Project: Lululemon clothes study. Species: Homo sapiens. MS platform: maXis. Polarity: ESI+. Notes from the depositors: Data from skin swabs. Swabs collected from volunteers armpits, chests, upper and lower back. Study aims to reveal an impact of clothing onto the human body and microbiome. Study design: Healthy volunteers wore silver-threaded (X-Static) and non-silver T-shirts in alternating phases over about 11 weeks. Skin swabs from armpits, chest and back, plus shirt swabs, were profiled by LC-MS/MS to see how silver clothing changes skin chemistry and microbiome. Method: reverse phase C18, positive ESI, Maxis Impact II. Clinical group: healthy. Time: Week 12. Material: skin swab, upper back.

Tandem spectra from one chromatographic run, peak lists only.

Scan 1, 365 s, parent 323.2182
# ProductMz;Abund
323.2181;100
321.6768;4
321.2440;14
321.2107;12
318.7546;10
307.2690;12
305.2551;7
305.2094;10
303.9338;5
302.1761;8
301.2491;9
287.2306;7
261.2148;11
259.1205;12
195.1338;8
119.0869;5
111.1144;13
109.1020;13

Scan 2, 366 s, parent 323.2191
# ProductMz;Abund
323.2172;100
321.7161;7
321.2424;13
277.2177;14
260.1248;7
259.1942;6
253.2112;12
251.9831;7
242.0306;12
209.1212;11
191.1098;12
111.1081;10

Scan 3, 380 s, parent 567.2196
# ProductMz;Abund
567.2225;100
542.3569;12
495.3462;12
445.1868;11
384.2281;14
348.1090;13
347.1111;18
341.2911;11
302.1618;13
293.2124;13
291.2107;13
283.1417;11
265.1083;13
251.1182;11
193.0838;12
190.1671;11
189.1135;13
178.1107;11
177.1127;15
165.1284;20
165.0951;12
155.1076;15

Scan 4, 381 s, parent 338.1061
# ProductMz;Abund
319.2924;83
319.1750;50
317.0934;83
291.1937;67
270.9836;57
258.0930;67
213.0043;97
120.9044;43
95.0832;40
83.0464;100

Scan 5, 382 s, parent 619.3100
# ProductMz;Abund
619.3097;100
503.2910;9
499.3544;20
438.7133;8
425.2615;9
411.1262;7
387.1535;9
366.1190;8
333.6815;7
303.1607;7
287.1468;10
265.0946;9
252.1702;9
239.0875;16
217.1192;8
214.0490;10
177.0900;8
167.0301;10
145.1053;8
123.0775;8
123.0400;11
97.0605;8

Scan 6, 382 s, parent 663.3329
# ProductMz;Abund
663.3330;100
661.4514;35
593.8541;11
562.4096;14
561.3978;15
544.3909;14
543.3745;25
519.3060;14
517.3746;11
363.2664;13
350.2335;12
319.2231;11
263.1726;13
247.1699;11
241.1518;12
207.1334;11
203.1714;13
190.1313;16
175.0329;12
156.9982;11
117.1111;13
95.0870;11

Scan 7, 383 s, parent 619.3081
# ProductMz;Abund
619.3062;100
617.4553;23
617.4174;21
617.3696;16
587.3688;15
519.1699;14
516.3589;12
505.2970;12
500.3727;15
499.3602;33
462.3229;15
415.9655;12
391.2510;12
331.1722;13
307.1856;13
307.1542;15
287.1635;12
229.1089;12
211.0902;14
195.0589;12
191.1376;15
143.0899;15

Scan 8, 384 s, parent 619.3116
# ProductMz;Abund
619.3134;100
617.4244;13
617.3663;14
617.0602;14
585.3527;14
514.2443;13
499.3589;13
492.2874;13
471.1899;13
440.3535;11
420.2327;15
411.2791;11
407.3066;15
320.2356;11
319.2197;18
271.2094;14
245.9377;14
217.1542;26
207.1103;14
159.0811;11
155.1074;12
137.0050;12

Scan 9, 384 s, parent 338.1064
# ProductMz;Abund
338.1061;100
336.4149;35
336.2287;65
336.0497;47
321.2771;50
321.2093;100
291.2035;65
237.0591;75
235.1710;65
225.1202;45
222.1450;60
134.0952;85

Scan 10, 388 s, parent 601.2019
# ProductMz;Abund
601.2021;100
598.4539;8
545.3519;8
518.3897;9
479.1812;9
413.2850;9
401.2584;9
391.1879;10
389.2563;8
381.1578;7
381.0948;15
351.1733;8
305.2445;8
303.0392;10
300.2514;7
287.2681;7
276.1977;7
257.2425;8
233.0789;20
207.1075;9
179.1459;9
177.1205;8

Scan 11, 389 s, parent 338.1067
# ProductMz;Abund
338.1035;100
327.7599;58
326.8951;32
326.1179;24
293.2121;44
91.0545;54

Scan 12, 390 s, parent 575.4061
# ProductMz;Abund
575.4146;100
573.3981;68
567.7950;20
559.3514;15
554.8671;14
539.3605;13
471.3248;13
416.3113;14
385.2204;21
384.2517;21
367.2785;15
300.1620;17
293.2125;15
291.0919;13
233.1146;16
227.1283;21
219.2019;17
209.1534;12
175.0911;16
163.0784;19
163.0392;12
92.0588;13

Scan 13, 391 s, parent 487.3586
# ProductMz;Abund
487.3595;100
485.3465;26
470.2699;19
469.3306;16
467.3451;28
395.2397;16
377.2334;16
302.1662;15
299.2068;16
283.1482;19
282.1939;22
272.2010;20
265.1502;15
229.1240;16
223.1526;16
218.0533;15
181.0166;15
173.1201;15
159.1264;16
146.0663;18
113.1347;20
89.0588;15

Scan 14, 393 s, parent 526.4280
# ProductMz;Abund
526.4320;100
524.4050;53
524.3436;25
510.4087;30
509.4051;48
507.3712;40
493.3126;24
370.2221;24
338.2764;36
337.2752;30
287.1934;23
275.1986;25
246.1561;25
229.1326;28
227.1310;24
221.1561;29
221.1363;23
196.0863;34
177.1131;24
137.1284;28
133.0823;28
123.0353;22

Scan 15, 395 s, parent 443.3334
# ProductMz;Abund
443.3341;100
426.3337;8
424.3582;9
411.2915;7
390.2983;9
376.2052;8
319.1463;10
306.9518;10
303.1883;10
300.9765;11
294.2156;10
283.1783;7
279.2377;13
271.2162;7
257.1914;11
254.1409;13
195.0534;7
173.0834;12
160.1202;11
153.0976;7
133.1032;11
127.1516;10

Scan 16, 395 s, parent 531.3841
# ProductMz;Abund
531.3838;100
529.3731;9
528.4313;5
513.3644;6
465.2349;6
463.2868;6
448.2581;8
405.1995;5
393.2981;7
381.2278;5
348.2536;5
335.1671;8
304.2468;8
282.2040;6
271.2654;7
263.0789;5
209.0783;6
206.1657;6
181.1667;7
178.1158;6
125.0873;7
85.0932;7

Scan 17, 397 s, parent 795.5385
# ProductMz;Abund
795.5419;100
793.5081;6
792.6026;4
791.5947;4
791.4436;4
593.3004;5
568.2780;7
484.3046;4
460.2993;5
403.2333;5
339.1489;4
261.1538;5
244.1203;4
221.1902;5
210.0843;4
205.1146;5
197.1028;5
186.9182;5
157.0679;5
143.1065;4
95.0442;5
89.0587;4

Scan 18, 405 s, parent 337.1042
# ProductMz;Abund
337.1042;100
335.2109;10
327.1834;13
317.1962;8
300.2584;13
298.2499;10
295.1147;6
294.2122;12
293.2111;14
245.2014;12
238.2106;17
165.0873;11
151.8681;11
124.1203;11

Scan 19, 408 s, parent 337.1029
# ProductMz;Abund
337.1064;100
335.2182;16
327.1942;17
315.1548;14
258.1985;4
249.0270;16
221.1905;16
191.0991;17
155.0158;19
153.0977;16
125.0984;17
123.1195;14

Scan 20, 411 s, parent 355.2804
# ProductMz;Abund
355.2797;100
353.3184;7
351.3260;8
336.7509;10
331.3096;10
328.7662;12
316.1574;6
314.9970;9
294.2153;9
263.2499;7
252.0939;10
247.2480;9
245.2293;9
233.0623;9
201.0224;7
197.0777;10
175.1355;11
167.1457;10
149.0903;7
127.1133;7
112.9885;7
91.0544;12

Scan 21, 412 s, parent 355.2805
# ProductMz;Abund
355.2798;100
339.2148;12
337.2668;15
331.2950;18
331.1464;10
326.7039;16
310.3171;16
267.2293;12
263.2379;25
263.0818;21
261.1602;8
245.2198;17
219.0274;23
176.9984;18
149.1437;10
123.0950;24
121.0991;9
117.0550;15
111.1081;24
109.0646;24

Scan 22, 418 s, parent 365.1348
# ProductMz;Abund
365.1335;100
363.1178;22
349.2609;14
347.3246;19
344.1474;17
342.1553;15
339.1634;19
338.8773;16
337.1736;21
336.1699;16
326.1569;17
323.1571;16
319.1529;19
291.1896;17
268.1448;14
251.0450;24
239.2378;14
199.0338;19
197.1195;23
189.0095;18
182.9721;19
173.0124;17

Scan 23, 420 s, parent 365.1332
# ProductMz;Abund
365.1358;100
349.1984;19
347.2993;21
346.1905;23
344.1700;21
339.1788;26
321.1597;17
292.2038;16
251.0456;19
189.0099;19
174.9908;14
163.8054;5
156.9758;19
152.0989;14
121.0796;15
115.1112;17

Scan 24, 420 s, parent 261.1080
# ProductMz;Abund
251.2381;88
243.2160;62
217.0811;88
203.9927;73
187.1418;65
184.1003;81
174.9935;100
166.9863;65
131.9798;23

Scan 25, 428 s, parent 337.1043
# ProductMz;Abund
337.1023;100
335.1813;9
334.1103;6
331.8862;11
318.2784;10
318.2109;6
303.8958;4
291.9719;8
291.1931;9
277.2012;11
269.0523;10
233.1840;13
155.0677;20

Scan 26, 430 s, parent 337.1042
# ProductMz;Abund
337.1052;100
335.2179;6
320.2891;8
312.1970;10
300.1718;7
278.2168;10
231.2116;5
169.1574;7
113.0351;5
101.0581;9

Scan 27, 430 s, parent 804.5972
# ProductMz;Abund
804.5984;100
576.4012;18
535.3386;25
533.1292;17
491.1834;17
348.3054;19
337.6507;29
333.2119;19
329.2034;24
311.1872;18
293.1779;18
285.0143;19
280.1667;21
223.1375;16
221.1370;17
197.2315;17
180.0425;21
179.1164;18
177.1151;18
135.0771;17
134.0906;18
133.0857;34

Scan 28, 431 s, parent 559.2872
# ProductMz;Abund
559.2868;100
528.4912;5
513.6085;5
479.3995;11
455.3346;7
440.3290;5
399.0260;6
345.0946;5
344.2664;5
313.2821;6
300.1895;5
255.1580;6
233.1509;5
233.1175;6
231.1059;6
219.0338;5
199.1017;5
198.1025;5
183.1073;5
177.0411;7
159.1215;6
135.0703;8

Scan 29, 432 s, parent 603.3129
# ProductMz;Abund
603.3116;100
601.2541;4
601.1857;5
569.3665;4
565.3677;4
562.2468;4
524.3652;4
523.3123;5
487.3429;3
483.3624;9
400.3159;5
355.2832;4
350.7744;4
311.1572;5
307.1754;4
306.2058;4
251.0172;4
239.0844;3
196.0979;4
195.0674;4
175.0040;3
170.9964;4

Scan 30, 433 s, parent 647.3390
# ProductMz;Abund
647.3424;100
632.3819;6
512.7109;6
484.3608;6
481.3300;7
437.3630;5
417.2422;7
409.2065;5
391.2711;6
383.1398;6
353.1469;6
343.1737;6
337.1048;14
318.9403;7
315.1885;7
309.1308;7
257.1802;5
243.1167;6
227.1330;6
191.0195;6
167.0971;7
159.0085;6

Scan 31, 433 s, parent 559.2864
# ProductMz;Abund
559.2859;100
557.3792;13
557.3325;14
542.3732;13
521.3463;16
497.4050;12
479.3970;16
479.3440;28
439.3324;11
434.1827;13
388.3379;11
365.8600;14
347.2253;15
339.2743;13
265.0999;14
249.0523;15
233.1753;17
207.1364;16
149.0930;13
133.0917;15
128.1530;15
89.0532;16

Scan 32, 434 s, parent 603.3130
# ProductMz;Abund
603.3154;100
559.2757;7
541.3586;9
523.3628;24
483.3790;9
415.0686;8
368.3477;9
367.2783;8
359.2884;8
346.2054;10
293.0998;10
288.1465;8
277.1751;10
267.2038;9
265.0953;9
262.8014;8
239.1644;7
234.0580;9
175.1542;9
169.1576;10
124.0782;12
105.0775;7

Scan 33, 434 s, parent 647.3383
# ProductMz;Abund
647.3416;100
592.4285;5
567.3723;5
528.3959;5
527.3920;12
521.6098;5
497.4225;6
477.3272;5
441.3116;5
409.3111;5
391.2709;5
387.2397;5
377.2142;5
363.0124;6
337.1015;8
327.1295;7
326.3231;5
326.1361;5
309.1295;5
236.1282;5
197.1199;6
177.0570;6

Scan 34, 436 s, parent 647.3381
# ProductMz;Abund
647.3429;100
645.3951;8
645.3275;7
568.3782;6
567.4683;7
528.3854;8
527.3904;14
522.7927;9
499.3429;8
408.3807;11
393.1835;6
358.1717;9
351.2890;7
347.2620;7
337.1050;12
309.1224;6
307.2555;10
263.2340;6
257.0637;9
243.1134;7
184.1191;7
177.1152;10

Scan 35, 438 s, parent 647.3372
# ProductMz;Abund
647.3405;100
644.4125;8
643.8414;6
641.3627;6
610.3908;7
567.4389;6
527.4091;13
527.3905;8
527.3800;11
503.6870;6
483.3242;7
445.1815;5
431.2826;6
393.2509;8
389.2645;6
370.2383;6
365.1365;6
337.1024;5
333.1614;6
325.2879;6
239.0777;6
177.0332;7

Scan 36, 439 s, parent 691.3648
# ProductMz;Abund
691.3675;100
689.4193;15
689.2083;12
668.2122;13
589.4274;11
572.4272;12
571.4122;21
515.3342;11
391.2554;11
337.0994;10
336.7846;12
335.1738;15
331.1799;10
323.2547;12
314.2630;12
280.0773;14
275.1532;11
265.2154;10
253.0471;12
243.1509;15
219.2225;14
95.0094;11

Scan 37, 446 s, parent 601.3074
# ProductMz;Abund
601.3110;100
599.4963;42
598.4499;27
555.0173;24
546.2646;25
527.2333;24
499.2421;27
472.1770;21
454.2150;21
387.1224;23
327.1405;21
315.1013;22
315.0614;21
304.2715;28
293.2194;23
278.2473;27
259.0326;52
189.1306;25
179.0635;23
125.0919;22
123.1174;23
117.0833;25

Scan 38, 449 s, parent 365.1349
# ProductMz;Abund
365.1349;100
363.2849;14
363.1786;19
343.1771;19
280.0199;19
240.0703;33
181.8103;6

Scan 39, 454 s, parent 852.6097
# ProductMz;Abund
852.6063;100
851.0515;9
849.5278;14
846.0139;6
818.9284;7
809.0101;6
601.3698;7
583.9749;10
563.8899;7
563.3669;8
525.2718;6
452.7208;6
369.0045;7
359.9446;7
350.2888;6
309.3004;6
299.9266;6
271.1370;6
248.9159;7
212.9195;8
176.1145;7
101.0720;6

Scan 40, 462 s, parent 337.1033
# ProductMz;Abund
337.1049;100
335.2071;9
319.2921;6
227.2497;9
212.2375;10
117.0917;15

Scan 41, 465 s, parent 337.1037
# ProductMz;Abund
337.1042;100
335.2863;6
335.2280;8
335.1838;7
335.1442;6
334.9728;5
331.0769;6
251.0983;3
248.0215;5
230.1614;6
225.1166;6
200.2152;8
199.1262;6
193.1909;5
153.0553;6
95.0867;9

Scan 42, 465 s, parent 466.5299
# ProductMz;Abund
466.5321;100
449.4042;13
431.1859;14
422.3449;13
409.3440;19
387.1990;9
369.2604;12
360.1935;15
347.2832;14
345.0637;12
314.2051;18
310.1727;22
270.3141;14
261.1854;14
125.1025;16
115.1116;24
109.0643;24
104.9730;8
85.1003;16

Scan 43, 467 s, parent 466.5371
# ProductMz;Abund
466.5317;100
459.3260;10
456.3304;11
452.3826;8
449.3084;8
448.3128;6
429.2746;8
427.1646;8
418.8542;8
374.2801;7
374.1992;5
352.2451;9
305.2341;12
242.2354;13
184.0677;8
173.1488;13
121.0225;7
115.1078;12
77.0585;11

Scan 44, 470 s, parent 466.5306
# ProductMz;Abund
466.5355;100
463.4113;10
451.3076;11
450.3943;15
446.3671;7
433.3695;12
425.3476;11
424.1819;14
423.2596;12
407.6689;3
405.2278;16
384.6887;11
345.1057;13
332.7834;10
299.0518;8
278.1507;11
243.2781;13
242.2825;10
221.2202;8
209.1158;12
117.9618;11

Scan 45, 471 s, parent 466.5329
# ProductMz;Abund
466.5351;100
464.3210;12
451.4519;11
435.3164;13
408.6992;6
390.3066;17
382.0726;10
366.7444;9
359.1980;13
283.1619;17
281.1849;14
249.0429;11
248.9518;7
223.2064;8
175.1438;15

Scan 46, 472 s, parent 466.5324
# ProductMz;Abund
466.5356;100
464.3161;10
461.9632;12
451.3201;14
449.3760;16
427.2511;9
423.7839;17
422.3543;10
191.1128;15
101.0582;10

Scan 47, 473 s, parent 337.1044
# ProductMz;Abund
337.1047;100
333.7649;7
308.9018;9
251.9550;7
198.0071;7
163.9047;7
158.9908;10

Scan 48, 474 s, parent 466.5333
# ProductMz;Abund
466.5348;100
463.9821;6
462.8460;6
451.3673;12
423.0224;9
411.2113;11
372.4259;14
338.1089;5
306.8197;7
189.1223;11
80.9617;15

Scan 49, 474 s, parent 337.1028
# ProductMz;Abund
337.1048;100
303.1921;14
209.1074;10
138.1031;14

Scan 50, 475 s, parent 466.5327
# ProductMz;Abund
466.5353;100
450.3352;10
449.7184;9
382.3526;10
242.2852;16
231.1604;10
215.2540;12
187.0465;14
95.9395;3

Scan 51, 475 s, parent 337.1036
# ProductMz;Abund
337.1055;100
331.1869;7
330.7340;6
302.0313;6
274.1794;13
259.2621;4
163.1205;6
141.0865;4
133.9778;5

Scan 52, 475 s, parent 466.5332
# ProductMz;Abund
466.5338;100
442.4753;4
421.7287;9
338.1030;12
298.2534;7
248.1322;9
96.9036;5

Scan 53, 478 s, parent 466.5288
# ProductMz;Abund
466.5325;100
464.3760;8
464.0156;4
412.9529;9
387.2667;12
373.8062;4
335.2800;12
303.8300;7
285.8150;6
253.1607;9
242.2849;9
234.0638;4
231.1813;12
209.1214;8
200.1707;11
189.1603;10
185.1310;12
173.1593;12

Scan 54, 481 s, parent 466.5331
# ProductMz;Abund
466.5318;100
464.3248;8
450.3985;8
342.9891;6
337.2267;8
335.2365;11
329.1351;6
310.1703;7
301.7926;9
292.8305;7
284.8230;10
251.7465;7
251.0424;9
249.2094;11
204.8782;6
133.1745;2

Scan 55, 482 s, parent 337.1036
# ProductMz;Abund
337.1044;100
319.2318;8
303.1815;6
296.7146;3
235.1347;13

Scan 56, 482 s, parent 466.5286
# ProductMz;Abund
466.5308;100
464.9903;8
444.7151;5
443.7203;7
442.7225;7
441.6839;3
423.3170;6
405.1757;6
384.3138;4
373.0408;4
301.1321;6
297.2260;6
271.3147;12
242.2826;8
230.2619;11
221.8960;7
209.0957;11
115.1090;10

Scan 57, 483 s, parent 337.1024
# ProductMz;Abund
337.1044;100
335.1782;13
335.1308;19
334.3693;6
334.2200;5
327.6951;14
274.0112;14
189.1276;11
167.0352;21

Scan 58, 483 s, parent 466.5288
# ProductMz;Abund
466.5341;100
446.4299;6
434.2900;10
424.7150;10
393.1361;6
378.2628;9
346.9985;12
320.9989;7
263.2727;7
259.1689;10
257.0125;10
247.0415;9
245.0298;8
242.2819;21
230.2467;8
225.0396;9
206.0227;11
191.1844;6
191.1156;8
168.1824;9
150.1037;6
107.0896;12

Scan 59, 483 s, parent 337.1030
# ProductMz;Abund
337.1028;100
335.2873;10
335.2144;14
270.9734;10

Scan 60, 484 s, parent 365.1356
# ProductMz;Abund
360.8295;35
349.8419;68
347.1540;59
269.7551;16
247.0538;89
243.0975;54
243.0758;100
217.1335;62
213.0126;59
181.0673;97
129.0945;22

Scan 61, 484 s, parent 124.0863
# ProductMz;Abund
124.3510;8
124.0863;100
124.0336;14

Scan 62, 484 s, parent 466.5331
# ProductMz;Abund
466.5320;100
464.5001;9
463.9080;4
446.7241;5
431.2239;5
392.7962;7
368.6682;6
301.0383;5
281.1508;5
250.8558;11
242.2816;8
217.1981;8
188.9822;9
177.1097;6
156.1806;8
139.1109;10
137.1332;9
99.0798;9

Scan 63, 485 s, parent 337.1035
# ProductMz;Abund
337.1052;100
335.3235;11
335.2040;13
335.1870;8
330.9254;9
330.8856;12
316.1007;9
303.0665;12
292.1624;10
259.0564;10
214.1214;7
98.8560;7
97.0996;12
